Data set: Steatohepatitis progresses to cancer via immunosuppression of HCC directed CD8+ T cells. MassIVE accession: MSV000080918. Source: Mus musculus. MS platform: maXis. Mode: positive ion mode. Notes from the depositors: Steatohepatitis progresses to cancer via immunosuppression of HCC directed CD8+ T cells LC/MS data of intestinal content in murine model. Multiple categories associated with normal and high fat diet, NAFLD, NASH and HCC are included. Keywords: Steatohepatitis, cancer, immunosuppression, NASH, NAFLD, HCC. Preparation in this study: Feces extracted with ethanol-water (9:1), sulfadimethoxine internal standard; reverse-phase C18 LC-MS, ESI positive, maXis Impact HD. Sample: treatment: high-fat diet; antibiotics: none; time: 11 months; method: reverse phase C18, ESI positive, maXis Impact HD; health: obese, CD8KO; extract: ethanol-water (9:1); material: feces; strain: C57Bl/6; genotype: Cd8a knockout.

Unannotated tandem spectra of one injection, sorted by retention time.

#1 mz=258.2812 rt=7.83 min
110.073 (0.09);
138.958 (0.04);
149.029 (0.09);
149.058 (0.07);
151.040 (0.10);
153.132 (0.13);
191.021 (0.05);
191.099 (0.10);
210.964 (0.06);
211.150 (0.06);
213.144 (0.06);
217.079 (0.07);
234.149 (0.09);
234.227 (0.08);
237.104 (0.06);
258.281 (1.00)

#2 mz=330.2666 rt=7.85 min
76.038 (0.50);
93.071 (0.12);
97.103 (0.12);
107.085 (0.11);
149.134 (0.34);
186.111 (0.11);
219.224 (0.18);
237.233 (0.28);
255.067 (0.11);
261.106 (0.11);
280.300 (0.24);
285.161 (0.13);
287.288 (0.16);
301.186 (0.11);
310.306 (0.32);
311.188 (0.19);
311.315 (0.32);
312.218 (0.11);
312.256 (1.00);
313.255 (0.20);
314.775 (0.15);
330.271 (0.64)

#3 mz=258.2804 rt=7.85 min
118.924 (0.66);
149.078 (0.76);
164.987 (1.00);
173.086 (0.90);
175.094 (1.00);
178.094 (0.58);
190.966 (0.58);
191.161 (0.84);
207.069 (0.42);
239.154 (0.90);
246.986 (0.34);
256.263 (0.50);
256.719 (0.53)

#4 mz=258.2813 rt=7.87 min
81.067 (0.07);
83.087 (0.09);
97.099 (0.05);
130.076 (0.06);
133.099 (0.05);
145.062 (0.07);
147.077 (0.05);
149.014 (0.07);
149.096 (0.10);
161.131 (0.06);
176.056 (0.07);
179.106 (0.11);
187.105 (0.11);
207.135 (0.05);
215.082 (0.09);
221.117 (0.08);
222.127 (0.09);
223.049 (0.07);
229.154 (0.07);
250.118 (0.05);
256.313 (0.12);
258.283 (1.00)

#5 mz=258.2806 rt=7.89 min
85.101 (0.11);
124.089 (0.08);
136.934 (0.15);
157.072 (0.10);
162.102 (0.10);
165.044 (0.09);
165.152 (0.08);
184.985 (0.10);
186.988 (0.11);
195.120 (0.09);
215.170 (0.08);
223.051 (0.10);
229.980 (0.07);
231.139 (0.08);
236.138 (0.11);
244.092 (0.08);
244.976 (0.09);
245.200 (0.04);
258.281 (1.00)

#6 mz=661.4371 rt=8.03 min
98.004 (0.03);
153.127 (0.02);
184.074 (0.08);
193.188 (0.03);
229.157 (1.00);
230.161 (0.13);
243.151 (0.02);
296.133 (0.03);
307.185 (0.02);
339.291 (0.06);
343.181 (0.02);
350.651 (0.03);
369.159 (0.03);
389.186 (0.09);
390.187 (0.04);
391.187 (0.03);
397.218 (0.03);
644.418 (0.03);
657.739 (0.03);
658.492 (0.02);
659.511 (0.03);
661.433 (0.31)

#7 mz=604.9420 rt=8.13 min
123.118 (0.31);
135.116 (0.17);
163.150 (0.15);
170.088 (0.14);
173.075 (0.14);
181.124 (0.18);
184.048 (0.25);
249.189 (0.15);
263.204 (0.19);
341.287 (0.15);
359.297 (1.00);
360.303 (0.58);
397.243 (0.19);
398.246 (0.17);
415.251 (0.58);
433.264 (0.68);
434.265 (0.18);
451.275 (0.20);
557.410 (0.16);
557.901 (0.14);
603.384 (0.32);
603.432 (0.16)

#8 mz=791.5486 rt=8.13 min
125.001 (0.05);
184.074 (0.42);
344.086 (0.04);
355.300 (0.06);
359.294 (0.05);
383.331 (0.04);
397.232 (0.10);
411.268 (0.05);
412.253 (0.15);
415.254 (0.17);
419.323 (0.04);
433.267 (0.45);
434.259 (0.12);
451.190 (0.05);
451.275 (1.00);
452.279 (0.06);
469.275 (0.08);
651.531 (0.08);
787.600 (0.06);
788.613 (0.07);
789.615 (0.05);
791.555 (0.46)

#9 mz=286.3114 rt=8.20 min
83.085 (0.08);
85.099 (0.08);
105.076 (0.08);
121.014 (0.05);
136.934 (0.05);
147.991 (0.09);
163.148 (0.06);
180.080 (0.04);
188.932 (0.07);
193.995 (0.05);
229.080 (0.08);
233.138 (0.05);
242.144 (0.05);
246.166 (0.04);
257.251 (0.14);
266.144 (0.04);
270.303 (0.05);
273.233 (0.07);
275.154 (0.07);
276.152 (0.06);
279.131 (0.04);
286.314 (1.00)

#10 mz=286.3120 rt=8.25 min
86.104 (0.11);
89.062 (0.09);
97.079 (0.10);
108.087 (0.07);
109.101 (0.07);
131.087 (0.09);
154.942 (0.22);
163.161 (0.09);
166.025 (0.10);
191.029 (0.08);
215.147 (0.11);
247.158 (0.09);
247.843 (0.13);
257.248 (0.42);
257.900 (0.08);
261.176 (0.15);
264.166 (0.13);
275.252 (0.10);
275.838 (0.10);
283.354 (0.08);
284.156 (0.13);
286.314 (1.00)

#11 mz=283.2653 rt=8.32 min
85.102 (0.82);
95.089 (0.53);
97.065 (0.86);
113.137 (0.46);
121.097 (0.42);
127.092 (0.46);
135.119 (0.51);
136.932 (0.67);
160.120 (0.51);
167.144 (1.00);
173.067 (0.47);
177.164 (0.75);
181.201 (0.42);
185.158 (0.57);
195.175 (0.54);
206.204 (0.43);
209.192 (0.43);
247.242 (0.51);
249.186 (0.46);
257.241 (0.49);
265.255 (0.82);
275.279 (0.44)

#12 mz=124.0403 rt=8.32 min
123.040 (0.05);
123.056 (0.17);
124.040 (1.00);
124.089 (0.21)

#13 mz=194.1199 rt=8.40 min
135.044 (0.53);
194.119 (1.00)

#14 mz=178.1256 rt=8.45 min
119.053 (0.10);
137.084 (0.12);
138.088 (0.11);
152.019 (0.10);
164.026 (0.19);
178.124 (1.00)

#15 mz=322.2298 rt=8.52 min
97.100 (0.23);
109.099 (0.24);
113.031 (0.24);
143.104 (0.26);
195.176 (0.26);
202.095 (0.25);
213.200 (0.29);
214.025 (0.25);
217.138 (0.34);
224.053 (0.24);
246.147 (0.31);
255.046 (0.24);
265.243 (0.34);
277.211 (0.26);
279.083 (0.41);
289.204 (0.24);
291.166 (0.32);
291.680 (0.31);
303.189 (0.61);
304.201 (0.28);
320.228 (0.72);
322.227 (1.00)

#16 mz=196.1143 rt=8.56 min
79.052 (0.18);
80.059 (0.18);
91.055 (0.12);
93.067 (0.12);
95.082 (0.11);
107.052 (0.13);
107.090 (0.11);
110.103 (0.11);
117.070 (0.08);
120.076 (0.11);
121.101 (0.27);
131.003 (0.54);
138.069 (0.11);
147.037 (0.11);
149.015 (1.00);
159.090 (0.15);
159.122 (0.14);
163.952 (0.13);
167.024 (0.81);
185.037 (0.12);
187.111 (0.10);
196.115 (0.70)

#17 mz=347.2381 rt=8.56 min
112.028 (0.33);
123.084 (0.21);
131.000 (0.42);
147.095 (0.15);
149.015 (0.42);
153.127 (0.27);
181.161 (0.17);
196.110 (0.25);
215.030 (0.17);
235.248 (0.19);
274.234 (0.15);
281.180 (0.21);
297.180 (0.28);
303.185 (0.33);
317.178 (0.69);
325.701 (0.17);
327.323 (0.31);
328.299 (0.14);
337.245 (0.16);
339.229 (0.32);
345.239 (0.37);
347.241 (1.00)

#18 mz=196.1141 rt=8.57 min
84.077 (0.08);
86.975 (0.08);
93.070 (0.25);
95.087 (0.25);
97.098 (0.07);
98.974 (0.19);
100.992 (0.09);
107.088 (0.09);
113.992 (0.07);
119.085 (0.20);
121.099 (0.19);
123.118 (0.06);
131.001 (0.37);
131.087 (0.14);
133.101 (0.14);
135.116 (0.17);
149.012 (0.71);
151.090 (0.07);
161.138 (0.07);
167.024 (0.31);
177.099 (0.06);
196.115 (1.00)

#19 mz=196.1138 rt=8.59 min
81.068 (0.04);
93.069 (0.20);
94.063 (0.10);
98.978 (0.06);
105.071 (0.07);
107.084 (0.09);
109.101 (0.08);
112.995 (0.09);
131.001 (0.33);
148.980 (0.07);
149.014 (0.73);
150.026 (0.14);
167.024 (0.28);
180.095 (0.08);
185.039 (0.08);
196.114 (1.00)

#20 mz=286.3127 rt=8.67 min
86.105 (0.09);
104.110 (0.12);
109.101 (0.09);
125.101 (0.10);
143.105 (0.05);
167.020 (0.06);
182.015 (0.09);
242.169 (0.06);
244.249 (0.07);
257.252 (0.28);
259.248 (0.11);
273.134 (0.05);
286.315 (1.00)

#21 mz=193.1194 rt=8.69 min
76.929 (1.00);
135.051 (0.62);
135.117 (0.64);
149.131 (0.54);
150.015 (0.51);
185.036 (0.59)

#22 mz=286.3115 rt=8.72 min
92.057 (0.07);
97.103 (0.06);
140.045 (0.07);
157.107 (0.07);
187.087 (0.04);
231.147 (0.07);
234.074 (0.09);
238.107 (0.07);
246.990 (0.03);
254.002 (0.06);
257.247 (0.08);
258.249 (0.05);
266.147 (0.05);
284.151 (0.08);
286.313 (1.00)

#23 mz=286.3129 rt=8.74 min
83.086 (0.07);
119.084 (0.05);
121.103 (0.07);
141.121 (0.05);
171.072 (0.06);
213.085 (0.04);
221.113 (0.07);
221.220 (0.04);
238.123 (0.05);
242.138 (0.05);
254.158 (0.09);
257.245 (0.15);
267.205 (0.04);
269.264 (0.04);
270.195 (0.06);
275.266 (0.06);
284.314 (0.05);
286.314 (1.00)

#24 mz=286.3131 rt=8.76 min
85.064 (0.06);
85.100 (0.04);
135.118 (0.13);
141.155 (0.03);
161.097 (0.04);
195.092 (0.05);
205.101 (0.06);
233.101 (0.06);
240.113 (0.05);
242.254 (0.04);
243.148 (0.06);
254.141 (0.07);
254.815 (0.11);
257.258 (0.03);
269.251 (0.04);
269.309 (0.06);
275.263 (0.04);
276.173 (0.05);
284.163 (0.09);
284.294 (0.04);
284.338 (0.13);
286.312 (1.00)

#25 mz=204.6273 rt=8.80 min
85.101 (0.04);
95.088 (0.10);
97.100 (0.08);
99.079 (0.05);
111.116 (0.05);
112.993 (0.05);
114.008 (0.04);
115.113 (0.04);
119.000 (0.07);
121.100 (0.07);
131.004 (0.21);
135.117 (0.14);
149.013 (0.62);
150.140 (0.05);
151.014 (0.04);
166.093 (0.04);
167.024 (0.29);
175.023 (0.04);
181.069 (0.04);
184.114 (0.07);
193.119 (1.00);
202.126 (0.21)

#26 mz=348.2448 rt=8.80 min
112.029 (0.08);
121.031 (0.03);
121.102 (0.04);
131.002 (0.06);
132.005 (0.02);
135.123 (0.03);
153.135 (0.03);
219.215 (0.04);
223.055 (0.09);
230.136 (0.09);
237.225 (0.15);
238.226 (0.03);
259.122 (0.02);
293.183 (0.07);
311.190 (0.30);
311.253 (0.05);
312.199 (0.07);
329.202 (0.29);
329.271 (0.05);
330.204 (0.05);
330.269 (0.03);
348.243 (1.00)

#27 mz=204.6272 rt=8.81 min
79.052 (0.06);
81.070 (0.12);
93.068 (0.07);
98.974 (0.17);
121.103 (0.15);
123.121 (0.09);
124.117 (0.09);
131.002 (1.00);
134.996 (0.07);
135.119 (0.20);
136.122 (0.07);
148.976 (0.07);
149.015 (0.64);
150.018 (0.06);
151.015 (0.07);
163.151 (0.07);
167.024 (0.78);
168.025 (0.07);
177.172 (0.07);
189.137 (0.10);
193.120 (0.96);
202.126 (0.08)

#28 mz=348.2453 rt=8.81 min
83.084 (0.06);
97.103 (0.04);
112.027 (0.05);
121.100 (0.06);
131.000 (0.04);
137.138 (0.03);
149.014 (0.10);
202.129 (0.02);
219.209 (0.04);
223.051 (0.11);
230.137 (0.03);
237.222 (0.20);
293.178 (0.09);
311.192 (0.38);
311.257 (0.03);
312.192 (0.07);
312.261 (0.03);
329.203 (0.24);
329.273 (0.05);
330.204 (0.05);
330.287 (0.02);
348.246 (1.00)

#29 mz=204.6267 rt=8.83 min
81.069 (0.18);
83.084 (0.18);
93.069 (0.07);
95.085 (0.21);
97.105 (0.06);
98.105 (0.09);
98.976 (0.06);
109.101 (0.09);
119.000 (0.10);
121.101 (0.10);
123.117 (0.09);
126.103 (0.07);
131.002 (0.64);
134.996 (0.10);
136.066 (0.06);
137.136 (0.17);
149.013 (1.00);
167.024 (0.65);
184.117 (0.20);
193.070 (0.07);
193.119 (0.79);
202.128 (0.10)

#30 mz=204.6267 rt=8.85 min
79.053 (0.08);
81.070 (0.20);
83.083 (0.06);
95.089 (0.07);
96.089 (0.10);
97.101 (0.11);
121.091 (0.08);
131.003 (0.55);
132.005 (0.14);
134.997 (0.07);
135.119 (0.19);
149.013 (1.00);
149.133 (0.18);
167.023 (0.53);
168.027 (0.07);
169.025 (0.07);
185.038 (0.07);
193.119 (0.45);
202.122 (0.48)

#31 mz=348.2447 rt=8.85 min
81.072 (0.07);
83.076 (0.02);
95.084 (0.04);
112.029 (0.05);
121.104 (0.03);
131.000 (0.08);
149.013 (0.04);
167.021 (0.03);
223.052 (0.08);
230.137 (0.04);
237.218 (0.04);
238.220 (0.03);
255.234 (0.04);
293.178 (0.08);
311.192 (0.21);
311.262 (0.04);
312.198 (0.03);
312.258 (0.03);
329.199 (0.33);
329.271 (0.04);
330.215 (0.04);
348.244 (1.00)

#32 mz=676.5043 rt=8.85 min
230.137 (0.03);
311.195 (0.02);
329.206 (0.03);
348.245 (0.15);
348.748 (0.07);
351.251 (1.00);
352.255 (0.20);
512.375 (0.09);
512.873 (0.07)

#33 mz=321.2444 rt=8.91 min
99.046 (0.11);
137.134 (0.10);
145.107 (0.30);
154.040 (0.06);
161.031 (0.06);
186.087 (0.08);
211.148 (0.10);
251.206 (0.08);
275.199 (0.05);
277.217 (0.06);
278.046 (0.09);
289.682 (0.17);
292.225 (0.04);
303.017 (0.06);
303.214 (0.19);
303.280 (0.07);
306.215 (0.08);
309.032 (0.11);
319.100 (0.07);
319.218 (0.06);
319.309 (0.11);
321.240 (1.00)

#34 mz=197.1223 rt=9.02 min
81.067 (0.08);
82.070 (0.07);
85.083 (0.08);
93.069 (0.13);
95.087 (0.11);
96.087 (0.08);
97.104 (0.06);
109.099 (0.07);
112.992 (0.06);
121.101 (0.14);
131.001 (0.36);
133.105 (0.07);
137.136 (0.11);
149.014 (1.00);
149.137 (0.07);
151.150 (0.07);
153.126 (0.06);
167.004 (0.07);
167.028 (0.08);
177.170 (0.06);
193.163 (0.06);
197.123 (0.09)

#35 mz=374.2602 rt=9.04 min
81.070 (0.06);
95.085 (0.07);
109.101 (0.08);
112.029 (0.11);
131.005 (0.04);
133.103 (0.04);
149.015 (0.07);
167.024 (0.06);
175.148 (0.03);
197.124 (0.03);
206.124 (0.07);
243.144 (0.07);
245.230 (0.09);
263.239 (0.28);
264.246 (0.07);
319.197 (0.05);
337.207 (0.19);
337.275 (0.10);
338.209 (0.05);
338.279 (0.03);
355.220 (0.03);
374.260 (1.00)

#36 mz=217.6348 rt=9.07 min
79.043 (0.09);
81.069 (0.17);
93.072 (0.07);
95.086 (0.20);
109.106 (0.11);
112.993 (0.13);
121.092 (0.07);
121.110 (0.07);
131.003 (0.49);
137.129 (0.10);
147.116 (0.07);
149.013 (0.72);
153.129 (0.07);
167.025 (0.59);
181.164 (0.07);
185.034 (0.09);
197.122 (0.58);
197.246 (0.07);
198.124 (0.17);
202.083 (0.07);
206.128 (1.00);
208.127 (0.07)

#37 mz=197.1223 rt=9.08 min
81.071 (0.30);
95.083 (0.11);
109.060 (0.08);
111.118 (0.14);
118.962 (0.08);
119.086 (0.09);
121.104 (0.08);
123.117 (0.20);
131.004 (0.55);
135.122 (0.12);
137.144 (0.14);
147.118 (0.10);
149.013 (1.00);
150.048 (0.09);
151.152 (0.07);
155.973 (0.08);
167.023 (0.66);
168.029 (0.10);
175.154 (0.08);
177.168 (0.12);
185.041 (0.12);
197.122 (0.57)

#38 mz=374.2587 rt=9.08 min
95.085 (0.04);
111.118 (0.05);
112.029 (0.06);
123.118 (0.06);
131.003 (0.10);
149.013 (0.11);
151.152 (0.04);
161.133 (0.04);
167.028 (0.05);
206.127 (0.09);
215.135 (0.03);
223.055 (0.03);
243.143 (0.08);
245.230 (0.07);
263.241 (0.27);
287.123 (0.04);
319.198 (0.03);
337.207 (0.18);
337.276 (0.05);
338.213 (0.05);
355.218 (0.06);
374.260 (1.00)

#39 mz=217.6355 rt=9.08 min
79.047 (0.06);
83.050 (0.06);
83.108 (0.08);
89.071 (0.06);
91.054 (0.13);
95.086 (0.24);
100.084 (0.06);
107.087 (0.06);
109.102 (0.06);
121.102 (0.12);
127.113 (0.06);
131.003 (0.31);
137.132 (0.10);
149.014 (0.30);
167.019 (0.15);
197.106 (0.06);
197.127 (0.12);
206.073 (0.06);
206.127 (1.00);
207.072 (0.06);
207.131 (0.08);
215.135 (0.21)

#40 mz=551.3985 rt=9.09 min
123.119 (0.04);
131.001 (0.03);
149.017 (0.06);
163.150 (0.03);
197.123 (0.16);
206.124 (0.06);
243.142 (0.07);
263.237 (0.05);
337.208 (0.14);
338.218 (0.05);
355.221 (0.03);
371.228 (0.04);
371.270 (0.04);
374.260 (1.00);
374.760 (0.42);
375.263 (0.09);
548.364 (0.04);
548.395 (0.05);
549.342 (0.05);
549.382 (0.05);
549.416 (0.04);
551.406 (0.16)

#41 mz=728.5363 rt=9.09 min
112.029 (0.02);
125.002 (0.02);
131.001 (0.03);
149.015 (0.03);
184.075 (0.22);
197.121 (0.03);
243.146 (0.07);
337.206 (0.08);
337.277 (0.02);
362.279 (0.03);
374.260 (0.37);
374.763 (0.15);
375.264 (0.10);
377.268 (1.00);
378.271 (0.21);
551.398 (0.11);
551.897 (0.10);
552.399 (0.06);
685.435 (0.03);
726.558 (0.03)

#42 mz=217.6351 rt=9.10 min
79.052 (0.08);
81.066 (0.05);
92.059 (0.05);
95.085 (0.20);
97.102 (0.05);
109.101 (0.05);
111.079 (0.05);
123.119 (0.10);
130.919 (0.07);
131.001 (0.33);
135.121 (0.05);
149.014 (0.54);
151.149 (0.07);
167.024 (0.54);
167.142 (0.04);
197.122 (1.00);
198.124 (0.04);
205.131 (0.05);
206.126 (0.76);
207.128 (0.08);
215.132 (0.09);
216.121 (0.05)

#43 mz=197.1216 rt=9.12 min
79.053 (0.12);
81.069 (0.16);
93.070 (0.26);
95.081 (0.20);
98.975 (0.11);
99.086 (0.12);
100.991 (0.16);
107.086 (0.11);
109.101 (0.33);
112.992 (0.17);
121.103 (0.14);
123.116 (0.23);
131.003 (0.95);
135.108 (0.09);
137.012 (0.11);
139.115 (0.14);
147.116 (0.10);
149.013 (1.00);
153.007 (0.14);
167.024 (0.97);
190.177 (0.10);
197.124 (0.52)

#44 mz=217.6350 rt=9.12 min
79.048 (0.05);
81.068 (0.10);
83.084 (0.06);
85.065 (0.05);
93.070 (0.07);
97.101 (0.04);
109.101 (0.06);
112.993 (0.07);
123.117 (0.07);
131.004 (0.43);
147.118 (0.04);
149.014 (0.46);
150.013 (0.04);
151.014 (0.05);
167.026 (0.34);
175.147 (0.07);
185.030 (0.05);
191.185 (0.04);
197.123 (0.48);
203.988 (0.05);
206.126 (1.00);
207.127 (0.14)

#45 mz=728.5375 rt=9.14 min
131.002 (0.02);
197.122 (0.02);
319.199 (0.02);
337.207 (0.08);
374.261 (0.48);
374.762 (0.20);
375.264 (0.07);
377.268 (1.00);
378.271 (0.18);
551.399 (0.32);
551.901 (0.21);
552.402 (0.08)

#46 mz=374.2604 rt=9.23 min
81.069 (0.09);
95.085 (0.06);
107.086 (0.04);
109.101 (0.03);
123.117 (0.06);
131.004 (0.04);
147.118 (0.04);
149.013 (0.09);
163.147 (0.03);
197.122 (0.05);
245.230 (0.16);
246.232 (0.06);
263.238 (0.37);
264.242 (0.09);
319.196 (0.06);
337.207 (0.33);
337.276 (0.11);
338.204 (0.06);
338.284 (0.03);
355.216 (0.05);
355.288 (0.06);
374.261 (1.00)

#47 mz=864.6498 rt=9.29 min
142.027 (1.00);
143.034 (0.02);
147.118 (0.03);
161.134 (0.03);
184.074 (0.03);
202.977 (0.02);
247.245 (0.04);
261.265 (0.02);
262.052 (0.07);
369.355 (0.24);
370.358 (0.09);
371.362 (0.03);
507.387 (0.03);
509.316 (0.03);
510.377 (0.17);
511.353 (0.04);
513.353 (0.03);
861.546 (0.03)

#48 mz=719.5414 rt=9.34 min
184.075 (0.22);
206.127 (0.03);
337.207 (0.06);
361.284 (0.03);
364.258 (0.03);
365.268 (0.20);
366.270 (0.10);
366.772 (0.03);
368.262 (0.17);
368.760 (0.04);
374.258 (0.18);
374.766 (0.11);
377.268 (1.00);
378.272 (0.21);
380.272 (0.04);
545.403 (0.09);
545.896 (0.04);
546.403 (0.04);
549.411 (0.03);
551.399 (0.06);
551.890 (0.04);
716.555 (0.03)

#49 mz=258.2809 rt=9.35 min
83.092 (0.10);
95.085 (0.04);
99.020 (0.08);
131.001 (0.19);
149.013 (0.27);
151.075 (0.08);
159.079 (0.06);
161.136 (0.07);
167.027 (0.09);
197.124 (0.22);
206.127 (0.13);
207.130 (0.07);
240.089 (0.06);
256.263 (0.06);
258.282 (1.00)

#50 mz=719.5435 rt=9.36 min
135.117 (0.04);
184.076 (0.30);
319.195 (0.04);
337.207 (0.09);
365.269 (0.29);
366.279 (0.08);
367.279 (0.06);
368.260 (0.14);
368.763 (0.05);
369.271 (0.05);
374.261 (0.23);
374.764 (0.11);
377.268 (1.00);
378.270 (0.23);
379.270 (0.04);
545.411 (0.09);
545.899 (0.10);
546.402 (0.05);
551.401 (0.05);
575.512 (0.05);
717.553 (0.05);
717.589 (0.07)

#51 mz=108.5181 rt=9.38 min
98.015 (0.11);
98.512 (1.00);
100.171 (0.05);
100.292 (0.06);
104.042 (0.17)

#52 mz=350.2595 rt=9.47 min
81.071 (0.06);
112.030 (0.05);
113.133 (0.05);
121.033 (0.06);
131.003 (0.09);
137.133 (0.04);
139.120 (0.05);
146.999 (0.07);
167.021 (0.10);
184.076 (0.05);
212.037 (0.04);
223.055 (0.05);
226.771 (0.05);
231.132 (0.09);
231.151 (0.17);
264.285 (0.07);
295.195 (0.07);
324.826 (0.06);
329.163 (0.08);
331.220 (0.30);
344.298 (0.04);
350.262 (1.00)

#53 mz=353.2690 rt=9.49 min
82.063 (0.06);
112.030 (0.06);
117.867 (0.10);
119.086 (0.08);
120.080 (0.06);
122.037 (0.09);
125.095 (0.07);
145.103 (0.07);
184.075 (0.23);
189.007 (0.10);
204.864 (0.06);
221.069 (0.07);
245.223 (0.08);
259.880 (0.07);
263.241 (0.09);
307.281 (0.06);
317.252 (0.07);
329.079 (0.06);
333.145 (0.06);
351.209 (0.09);
351.746 (0.06);
353.270 (1.00)

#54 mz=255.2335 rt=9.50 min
85.099 (0.34);
88.076 (0.24);
97.107 (0.30);
99.120 (0.20);
109.101 (0.41);
116.959 (0.25);
121.103 (0.23);
129.089 (0.26);
135.118 (0.77);
137.126 (0.21);
143.109 (0.36);
149.130 (0.38);
150.139 (0.20);
153.129 (0.26);
163.151 (0.35);
199.172 (0.29);
209.904 (0.20);
213.185 (0.20);
219.211 (1.00);
237.223 (0.83);
239.242 (0.60);
255.237 (0.51)

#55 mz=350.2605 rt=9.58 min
83.084 (0.06);
85.099 (0.07);
112.024 (0.06);
131.001 (0.16);
138.051 (0.04);
149.013 (0.21);
167.025 (0.06);
223.049 (0.12);
231.146 (0.11);
239.236 (0.16);
240.241 (0.04);
295.191 (0.04);
304.249 (0.04);
313.209 (0.17);
313.275 (0.23);
314.285 (0.07);
322.211 (0.04);
331.218 (0.33);
331.289 (0.09);
332.288 (0.04);
341.660 (0.05);
350.261 (1.00)

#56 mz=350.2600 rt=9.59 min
83.085 (0.05);
85.100 (0.05);
95.084 (0.04);
112.029 (0.12);
131.004 (0.05);
149.014 (0.10);
167.025 (0.04);
184.074 (0.04);
223.049 (0.12);
239.239 (0.20);
240.144 (0.06);
240.239 (0.07);
257.252 (0.07);
295.201 (0.05);
313.208 (0.12);
313.278 (0.27);
314.278 (0.07);
331.216 (0.41);
331.287 (0.23);
332.225 (0.05);
332.289 (0.08);
350.260 (1.00)

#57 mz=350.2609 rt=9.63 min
81.069 (0.04);
85.101 (0.04);
95.085 (0.10);
99.115 (0.04);
112.028 (0.07);
131.002 (0.09);
135.118 (0.05);
149.013 (0.06);
167.024 (0.04);
209.047 (0.04);
223.049 (0.14);
231.147 (0.06);
239.239 (0.22);
295.199 (0.06);
313.208 (0.10);
313.273 (0.50);
314.282 (0.07);
331.217 (0.39);
331.287 (0.25);
332.224 (0.06);
332.289 (0.13);
350.259 (1.00)

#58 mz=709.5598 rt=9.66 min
125.001 (0.02);
184.075 (0.61);
185.078 (0.05);
353.268 (1.00);
354.273 (0.23);
355.276 (0.02);
363.266 (0.03);
363.769 (0.02);
377.266 (0.03);
379.284 (0.89);
380.287 (0.20);
381.288 (0.03);
538.523 (0.03);
541.913 (0.03);
705.587 (0.03);
706.541 (0.17);
707.544 (0.10)

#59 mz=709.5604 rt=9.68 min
184.075 (0.22);
353.268 (1.00);
354.272 (0.20);
355.275 (0.02);
363.268 (0.04);
379.284 (0.82);
380.288 (0.17);
381.291 (0.02);
528.409 (0.03);
541.414 (0.02);
541.916 (0.02);
706.539 (0.08);
706.587 (0.04);
707.546 (0.04)

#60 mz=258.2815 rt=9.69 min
83.087 (0.10);
123.114 (0.05);
126.030 (0.09);
130.999 (0.06);
149.014 (0.10);
160.978 (0.07);
163.151 (0.05);
167.022 (0.07);
185.028 (0.07);
189.980 (0.07);
192.998 (0.06);
193.997 (0.07);
207.095 (0.10);
207.130 (0.10);
216.143 (0.13);
218.124 (0.05);
229.098 (0.08);
239.238 (0.09);
258.279 (1.00)

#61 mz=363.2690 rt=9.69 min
98.106 (0.03);
109.100 (0.03);
112.030 (0.14);
131.002 (0.13);
137.133 (0.03);
149.012 (0.18);
151.102 (0.04);
212.135 (0.06);
223.054 (0.17);
231.147 (0.07);
257.079 (0.04);
313.205 (0.09);
314.210 (0.04);
323.202 (0.03);
329.266 (0.03);
331.217 (0.12);
332.217 (0.04);
339.228 (0.17);
357.230 (0.04);
361.282 (0.09);
361.363 (0.05);
363.268 (1.00)

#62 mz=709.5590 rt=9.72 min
125.001 (0.02);
184.075 (0.41);
185.079 (0.03);
353.267 (1.00);
354.270 (0.20);
355.274 (0.03);
363.268 (0.04);
379.283 (0.82);
380.287 (0.19);
381.288 (0.02);
541.419 (0.02);
706.538 (0.12);
706.587 (0.04);
707.544 (0.05)

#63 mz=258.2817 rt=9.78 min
85.101 (0.16);
96.089 (0.08);
118.968 (0.06);
146.959 (0.09);
149.017 (0.06);
150.133 (0.07);
168.973 (0.11);
177.145 (0.08);
190.009 (0.06);
201.087 (0.06);
207.137 (0.13);
229.147 (0.05);
258.285 (1.00)
